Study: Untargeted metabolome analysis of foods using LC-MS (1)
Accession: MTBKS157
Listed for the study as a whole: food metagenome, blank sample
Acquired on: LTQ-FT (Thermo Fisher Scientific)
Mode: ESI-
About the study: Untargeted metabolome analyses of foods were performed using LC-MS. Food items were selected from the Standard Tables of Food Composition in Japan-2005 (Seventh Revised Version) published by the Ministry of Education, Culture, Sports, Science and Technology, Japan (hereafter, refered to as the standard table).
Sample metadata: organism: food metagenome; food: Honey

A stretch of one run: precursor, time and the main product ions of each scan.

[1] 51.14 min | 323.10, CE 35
strong (>30%): 161.01 233.02 305.20 112.96
medium (5-30%): 100.94 142.96 221.05 178.96 203.00 277.13 275.09 235.18 263.12 130.98 118.94 124.94
weak (<5%): 279.22 154.93 293.23 287.12 245.09 214.96

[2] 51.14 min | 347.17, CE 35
strong (>30%): 257.15 143.04 329.14 287.33 185.13
medium (5-30%): 301.26 259.00 285.27 303.25 310.86
weak (<5%): 125.09 130.89 207.02 267.29 171.12 281.18

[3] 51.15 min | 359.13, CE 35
strong (>30%): 199.11
medium (5-30%): 341.12 155.01 314.20 315.28 141.01 313.04 280.94
weak (<5%): 158.96 323.15 128.93 241.21 137.10

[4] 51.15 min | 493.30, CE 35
strong (>30%): 475.50 331.32 433.37 313.25
medium (5-30%): 474.88 447.25 271.23 312.34 314.36 457.24 402.98 431.40
weak (<5%): 451.39 476.56 311.20 332.53 449.37 295.24 397.05 477.87 273.23 473.27

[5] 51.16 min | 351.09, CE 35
strong (>30%): 173.02 305.06
medium (5-30%): 307.18 323.14 333.13 110.96
weak (<5%): 142.99 179.02 154.92 274.99

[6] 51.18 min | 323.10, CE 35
strong (>30%): 160.94 233.02 305.10 112.98
medium (5-30%): 142.96 100.94 277.11 179.01 221.08 279.24 275.17 203.07 235.18 263.18 293.17 118.86 124.99
weak (<5%): 166.86 130.94 251.20 158.96 139.10

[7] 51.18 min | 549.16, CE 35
strong (>30%): 503.20
medium (5-30%): 530.68 370.31 487.39 531.42 505.17 489.32 351.05 187.19 293.00 413.73 461.21 488.41
weak (<5%): 432.84 255.23 521.44 549.40 477.39 463.23 491.25 429.26 458.96

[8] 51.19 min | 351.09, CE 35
strong (>30%): 305.04 173.03
medium (5-30%): 307.25 323.24 110.87 333.25
weak (<5%): 142.94 154.89 161.01 332.51 271.13 214.99

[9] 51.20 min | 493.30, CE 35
strong (>30%): 475.50 331.42 313.37 433.34
medium (5-30%): 449.29 474.73 397.18 330.67 476.43 447.27 332.51 314.38 457.21 312.41 271.34
weak (<5%): 446.60 295.27 403.31 329.29 311.34 473.31 477.14

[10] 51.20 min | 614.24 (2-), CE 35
strong (>30%): 478.29 452.22
medium (5-30%): 358.19 494.38 468.24
weak (<5%): 332.05 570.58

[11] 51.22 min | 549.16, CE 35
strong (>30%): 503.16
medium (5-30%): 531.02 352.95 504.29
weak (<5%): 475.28 530.25 504.99 414.44 398.71 386.29 369.40 187.24 371.16 343.67 487.75 372.34 507.07 485.70 360.05

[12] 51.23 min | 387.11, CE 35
strong (>30%): 341.09
medium (5-30%): 369.39 368.58 225.09 343.19 327.09 342.52 328.93
weak (<5%): 161.16 291.15 358.35 297.05 325.28 203.01 344.16 345.33 322.58 207.15 178.90 191.16 262.92

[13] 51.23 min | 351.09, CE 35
strong (>30%): 173.04 305.09
medium (5-30%): 323.21 307.20 333.22
weak (<5%): 142.89 179.00 203.07 155.03 332.20 110.91 289.09 161.07 277.05

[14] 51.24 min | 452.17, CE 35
strong (>30%): 408.19
medium (5-30%): 364.33

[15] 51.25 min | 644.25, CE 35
strong (>30%): 508.30
medium (5-30%): 482.41 468.36 358.18 600.10
weak (<5%): 332.21 494.31 626.17 372.15

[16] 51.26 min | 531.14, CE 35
strong (>30%): 339.20 351.22
medium (5-30%): 191.09 367.12 215.08 513.29 357.06 172.95 469.22 177.00
weak (<5%): 501.29 384.05 343.30 352.05 487.36 331.03 281.35 471.48 373.18 293.17 415.16 368.18

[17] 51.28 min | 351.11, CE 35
strong (>30%): 305.07 173.04
medium (5-30%): 323.10 307.22 333.17
weak (<5%): 155.03 111.06 142.89 215.17 178.93 245.20

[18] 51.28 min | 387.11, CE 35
strong (>30%): 341.09
medium (5-30%): 369.30 343.34 225.23 368.63 327.10 322.86
weak (<5%): 336.84 351.32 342.69 161.01 325.35 271.25 251.11 357.28

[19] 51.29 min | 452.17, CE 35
strong (>30%): 408.33
weak (<5%): 407.32 364.40

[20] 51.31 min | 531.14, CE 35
strong (>30%): 339.12 351.19 191.04
medium (5-30%): 513.31 215.06 357.27 367.15 177.07 487.26 343.24
weak (<5%): 161.12 469.49 501.01 309.33 366.08 165.14 308.41 435.28 178.96 307.01

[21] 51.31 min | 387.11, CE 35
strong (>30%): 341.19
medium (5-30%): 369.20 343.11 225.08
weak (<5%): 291.23 296.90 327.30 329.32 359.46 368.23 314.17 325.21 365.30 367.28

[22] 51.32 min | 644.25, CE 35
strong (>30%): 508.34
medium (5-30%): 482.39 358.23 494.32
weak (<5%): 468.29 346.26 332.29 481.77 372.26

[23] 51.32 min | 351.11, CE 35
strong (>30%): 173.06 305.07
medium (5-30%): 333.24
weak (<5%): 110.96 306.90 154.97 332.27 143.01 323.04 203.01

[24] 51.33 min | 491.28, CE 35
strong (>30%): 329.33 395.02 311.33 473.30 445.28
medium (5-30%): 293.34 363.31 401.21 299.09 313.28 201.13 312.50 443.66 185.30 474.24
weak (<5%): 396.35 427.54 448.26 407.13 421.73 483.12 431.35

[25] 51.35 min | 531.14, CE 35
strong (>30%): 339.19 351.08
medium (5-30%): 191.11 357.26 513.26 367.24 215.10 176.97
weak (<5%): 343.08 366.56 487.36 172.94 295.02 174.98

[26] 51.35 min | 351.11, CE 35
strong (>30%): 173.01 305.05
weak (<5%): 333.26 323.22 154.97 110.89 307.12 203.12 332.23 291.27

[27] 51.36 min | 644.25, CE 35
strong (>30%): 508.33 482.32
medium (5-30%): 468.39 332.15
weak (<5%): 372.29 358.23 494.40

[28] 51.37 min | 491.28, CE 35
strong (>30%): 329.35 311.31 395.08 473.36 445.22
medium (5-30%): 312.11 447.18 313.35 371.28 299.16 293.22 364.99 396.28 310.43 471.43
weak (<5%): 442.65 455.02 363.41 330.46 357.82 353.04 386.14

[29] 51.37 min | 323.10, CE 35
strong (>30%): 280.17 171.93 306.15 234.08 162.07 214.06 160.95
medium (5-30%): 113.99 233.06 100.98 294.16 199.86 132.13 276.38 278.16 209.20 222.15 296.13 143.00 275.32 216.16 127.95

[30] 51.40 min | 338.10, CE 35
strong (>30%): 294.17

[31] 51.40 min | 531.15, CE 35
strong (>30%): 340.22 339.11 352.22 351.17 191.00
medium (5-30%): 367.13 215.10 192.06 343.13 358.10 469.14 369.60 485.99 513.25 502.20 514.39 331.27 442.16 367.98 176.90 460.25
weak (<5%): 281.29

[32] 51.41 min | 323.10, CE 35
strong (>30%): 172.05 234.11 280.28 161.96 161.01 306.19
medium (5-30%): 214.04 143.01 233.09 278.08 143.96 204.14 113.04 279.54 262.12 276.25 101.96 183.04 100.94 305.25 179.99 186.07

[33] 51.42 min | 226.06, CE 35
strong (>30%): 180.05
medium (5-30%): 208.23 179.04 182.11 198.32 165.20 164.29
weak (<5%): 181.05 146.23 166.12 72.98 209.84 207.16

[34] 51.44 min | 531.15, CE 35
strong (>30%): 339.12 351.13
medium (5-30%): 191.07 215.12 367.23 357.21 487.42 513.14
weak (<5%): 176.97 173.09 501.34 343.23 366.48 485.29 469.25

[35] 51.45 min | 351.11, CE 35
strong (>30%): 172.98
medium (5-30%): 174.07
weak (<5%): 306.19 111.00 154.94 305.29

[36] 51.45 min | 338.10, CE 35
strong (>30%): 294.16
weak (<5%): 279.05

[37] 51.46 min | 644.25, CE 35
strong (>30%): 508.29 509.37 482.35
medium (5-30%): 483.38 469.33 494.32 332.22 468.35
weak (<5%): 358.22 626.84 333.30 549.24 372.24 599.96

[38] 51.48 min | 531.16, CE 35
strong (>30%): 339.21 351.11 191.04
medium (5-30%): 215.01 357.23 513.30 367.17 487.25 177.08 172.83 425.34 501.13 343.23
weak (<5%): 485.01 179.07 523.08 453.37 369.43 469.13 308.18 366.19 455.17

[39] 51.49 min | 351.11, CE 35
strong (>30%): 172.97
medium (5-30%): 173.95
weak (<5%): 110.98 305.04 154.91

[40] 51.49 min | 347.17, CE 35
strong (>30%): 257.20 329.16 143.03 287.17
medium (5-30%): 185.07 285.34 301.30 311.47 124.93 303.22
weak (<5%): 265.04 283.18 112.96 137.21 139.15 319.40

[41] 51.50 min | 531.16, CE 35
strong (>30%): 340.27 352.24 351.22 215.10 339.18 487.37 191.01 514.24 358.11 426.85
medium (5-30%): 368.20 515.44 192.18 444.45 308.21 440.52 425.48 390.94 272.35 470.55 177.06 216.15

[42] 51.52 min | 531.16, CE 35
strong (>30%): 339.09 351.12
medium (5-30%): 191.11 487.41 357.21 469.34 367.15 214.98 513.54 425.30 512.76 177.07 485.26 443.51
weak (<5%): 172.98 343.31 501.15 330.27 521.70 308.96 441.17 307.34

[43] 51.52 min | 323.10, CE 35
strong (>30%): 160.91 233.10 305.19
medium (5-30%): 112.96 143.05 100.84 221.10 179.01 277.14 202.99 235.16 293.06 279.23
weak (<5%): 275.14 118.97 215.01 167.17 125.05 250.86 155.06 197.07 211.03

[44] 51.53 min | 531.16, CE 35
strong (>30%): 340.22 352.12 351.07 487.34 513.92 469.33 339.13 488.18
medium (5-30%): 425.24 514.56 191.19 426.13 192.07 459.31 214.98 460.52 367.23 389.31 450.26 492.21 486.18 162.21

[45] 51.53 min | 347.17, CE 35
strong (>30%): 329.17 142.99 257.25
medium (5-30%): 185.01 287.25 301.45 285.15 311.27 303.08 293.23
weak (<5%): 283.22 113.09 263.22 275.14 267.12 317.24 259.16 201.00 320.31 205.10 161.11 309.06

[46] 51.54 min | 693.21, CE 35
strong (>30%): 351.19
medium (5-30%): 531.22 583.96
weak (<5%): 679.48 649.12 515.51 656.31 633.46 511.39 532.16

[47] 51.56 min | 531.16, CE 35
strong (>30%): 339.17 351.14 487.42
medium (5-30%): 425.43 191.05 357.18 215.05 367.25 469.18 513.31 443.51 484.93
weak (<5%): 459.34 343.22 485.69 331.34 366.26 172.99 493.30 445.10 177.18 337.25

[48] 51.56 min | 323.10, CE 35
strong (>30%): 160.94 232.99 305.20
medium (5-30%): 112.97 178.98 142.93 100.94 221.05 277.23 235.17 203.02 124.96 118.99 293.03 275.06 154.98
weak (<5%): 130.97 263.19 215.06 279.24 128.81 115.03

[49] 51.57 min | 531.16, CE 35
strong (>30%): 487.37 425.34 340.24 426.33 469.47 488.28 339.22 351.32
medium (5-30%): 352.19 367.47 513.97 501.35 470.57 191.18 412.32 216.15 215.06 420.70 368.31 443.28 442.66 411.52

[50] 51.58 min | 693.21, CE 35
strong (>30%): 351.20
medium (5-30%): 675.10
weak (<5%): 530.81 391.23 647.36 609.49

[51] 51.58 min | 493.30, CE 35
strong (>30%): 475.35 331.30
medium (5-30%): 476.39 447.29 457.45 313.27
weak (<5%): 332.31 397.06 355.30 373.10 433.35 329.25

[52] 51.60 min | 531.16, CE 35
strong (>30%): 487.33 351.15 339.20 425.43 469.29
medium (5-30%): 191.16 367.18 513.06 357.00 485.20 443.38 214.98 379.33
weak (<5%): 331.32 486.70 343.80 429.30 437.31 459.22 531.06 381.28 439.24

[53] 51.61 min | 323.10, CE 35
strong (>30%): 160.94 233.04 305.09 112.98 142.96
medium (5-30%): 100.98 203.06 221.12 178.98 277.12 235.08 130.89 125.00 118.92 167.06 293.14 251.01
weak (<5%): 245.05 263.01 275.14 279.04 215.12

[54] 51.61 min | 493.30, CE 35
strong (>30%): 475.35 331.27
medium (5-30%): 447.34 476.35 457.33 313.50
weak (<5%): 332.44 312.82 329.34 449.20 433.26

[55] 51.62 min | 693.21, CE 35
strong (>30%): 351.22
medium (5-30%): 531.29
weak (<5%): 675.18 649.37 648.56 532.23

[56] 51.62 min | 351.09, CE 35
strong (>30%): 172.97
medium (5-30%): 111.02
weak (<5%): 305.07 154.99

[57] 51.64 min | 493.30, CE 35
strong (>30%): 475.39 331.31
medium (5-30%): 476.43 457.43 447.35 332.42 313.44

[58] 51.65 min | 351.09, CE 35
strong (>30%): 172.95
medium (5-30%): 111.00
weak (<5%): 305.11 154.99

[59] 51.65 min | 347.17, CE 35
strong (>30%): 329.32 257.15 143.01
medium (5-30%): 185.08 311.21 201.11 287.14 215.25 303.14 327.43 160.95
weak (<5%): 285.19 301.23 131.04 275.30 203.04 125.03 281.17 317.30 251.18

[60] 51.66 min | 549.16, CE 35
strong (>30%): 503.30 531.44
medium (5-30%): 487.47 441.32 486.42 369.42 459.36 481.16 469.34 453.24 319.11 501.11
weak (<5%): 423.45 335.35 490.54 505.01 465.50 530.22 413.42 324.07 443.39 301.12

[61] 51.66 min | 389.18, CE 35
strong (>30%): 227.16 329.07
medium (5-30%): 298.99 371.11 165.10 269.19
weak (<5%): 343.00 345.48 250.96 293.12 183.16

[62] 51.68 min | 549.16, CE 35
strong (>30%): 503.26
medium (5-30%): 487.43 531.35 369.30 501.38 486.43 530.38 453.48 513.47 425.40 505.09 427.44 481.32 500.69 371.48 470.30
weak (<5%): 343.38 325.23 301.13 478.34 441.43 235.11

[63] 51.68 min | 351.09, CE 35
strong (>30%): 172.93
medium (5-30%): 110.98
weak (<5%): 305.03 155.04
